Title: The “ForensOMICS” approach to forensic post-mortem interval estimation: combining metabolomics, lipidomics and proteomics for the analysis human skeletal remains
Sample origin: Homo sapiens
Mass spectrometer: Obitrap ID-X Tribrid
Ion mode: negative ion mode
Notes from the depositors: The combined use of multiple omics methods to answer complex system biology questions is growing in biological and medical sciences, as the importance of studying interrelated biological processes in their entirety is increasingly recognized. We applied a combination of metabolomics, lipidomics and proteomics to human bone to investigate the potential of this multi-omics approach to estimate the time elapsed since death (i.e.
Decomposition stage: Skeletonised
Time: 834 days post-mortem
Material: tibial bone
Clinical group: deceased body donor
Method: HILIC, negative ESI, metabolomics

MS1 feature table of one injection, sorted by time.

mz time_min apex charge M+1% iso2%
614.413 6.87 3.0e4 - - -
619.503 6.88 1.2e5 1 46 -
421.278 6.88 5.1e4 - - -
377.299 6.88 3.5e4 - - -
658.367 6.88 2.8e4 - - -
606.472 6.89 9.1e4 1 46 -
484.328 6.89 4.1e4 - - -
608.543 6.89 3.0e4 - - -
796.593 6.89 2.7e4 - - -
753.545 6.90 5.6e4 - - -
699.494 6.90 4.1e4 - - -
608.320 6.90 3.1e4 - - -
646.470 6.90 3.0e4 - - -
586.358 6.90 2.8e4 - - -
563.429 6.91 5.7e4 1 36 -
706.596 6.91 3.3e4 1 67 -
607.325 6.91 3.3e4 - - -
634.344 6.91 3.0e4 - - -
651.368 6.91 2.8e4 - - -
730.327 6.92 7.1e4 - - -
1139.225 6.94 5.4e4 - - -
1042.238 6.95 9.9e4 1 89 92
1015.220 6.95 9.4e4 1 90 103
1140.226 6.95 7.9e4 1 75 43
1094.235 6.95 3.4e4 1 67 -
1093.234 6.95 3.0e4 - - -
798.571 6.96 6.9e4 1 59 -
575.450 6.96 3.1e4 - - -
823.567 6.96 2.8e4 1 64 -
897.553 6.97 5.0e4 1 36 -
733.446 6.97 4.9e4 1 34 -
657.482 6.97 3.8e4 - - -
1020.217 6.97 3.0e4 - - -
829.567 6.98 9.1e4 1 43 -
814.693 6.98 4.5e4 1 56 -
686.459 6.99 6.3e4 1 37 -
649.495 6.99 3.2e4 - - -
621.555 7.00 1.1e5 1 48 18
735.532 7.00 7.8e4 1 46 28
607.540 7.00 5.9e4 - - -
